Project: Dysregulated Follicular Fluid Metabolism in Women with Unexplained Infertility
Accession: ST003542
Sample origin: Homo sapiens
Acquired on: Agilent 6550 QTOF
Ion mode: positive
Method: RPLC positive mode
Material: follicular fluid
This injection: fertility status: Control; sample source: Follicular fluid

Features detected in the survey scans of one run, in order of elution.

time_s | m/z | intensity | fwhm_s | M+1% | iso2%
807 | 328.2076 | 2.3e3 | 55 | - | -
807 | 774.6317 | 2.1e3 | 36 | - | -
811 | 135.0782 | 1.4e3 | 23 | - | -
815 | 338.2207 | 2.0e3 | 228 | - | -
815 | 865.5137 | 1.8e3 | 212 | - | -
815 | 778.5304 | 1.6e3 | 175 | - | -
819 | 709.5060 | 1.0e4 | 278 | - | -
819 | 182.1872 | 1.7e3 | 37 | - | -
822 | 546.3917 | 3.7e3 | 277 | - | -
822 | 559.2872 | 1.6e3 | 37 | - | -
822 | 823.4602 | 1.4e3 | 48 | - | -
822 | 923.4819 | 1.3e3 | 26 | - | -
826 | 634.3718 | 2.8e3 | 237 | - | -
826 | 844.6117 | 1.5e3 | 23 | - | -
826 | 330.3315 | 1.4e3 | 37 | - | -
826 | 590.4243 | 1.4e3 | 30 | - | -
830 | 838.5000 | 5.8e3 | 250 | 54 | -
830 | 864.5103 | 3.5e3 | 243 | - | -
830 | 256.2598 | 1.6e3 | 15 | - | -
830 | 413.2621 | 1.5e3 | 196 | - | -
830 | 891.5318 | 1.4e3 | 80 | - | -
834 | 239.1036 | 1.8e3 | 67 | - | -
837 | 352.2294 | 2.4e3 | 246 | - | -
837 | 867.5330 | 2.2e3 | 221 | - | -
837 | 888.5092 | 1.7e3 | 158 | - | -
841 | 790.5652 | 5.7e3 | 255 | - | -
841 | 436.3929 | 2.8e3 | 269 | - | -
841 | 614.4757 | 2.3e3 | 266 | - | -
841 | 706.5279 | 2.2e3 | 207 | - | -
841 | 858.5867 | 1.9e3 | 215 | - | -
841 | 926.5036 | 1.8e3 | 176 | - | -
841 | 316.2071 | 1.8e3 | 175 | - | -
841 | 847.6290 | 1.5e3 | 82 | - | -
845 | 805.5455 | 8.2e3 | 253 | - | -
845 | 863.5053 | 2.2e3 | 244 | - | -
845 | 532.3801 | 1.5e3 | 37 | - | -
845 | 629.2258 | 1.5e3 | 49 | - | -
845 | 748.5985 | 1.4e3 | 67 | - | -
849 | 378.3523 | 2.7e3 | 253 | - | -
849 | 816.5791 | 2.7e3 | 136 | - | -
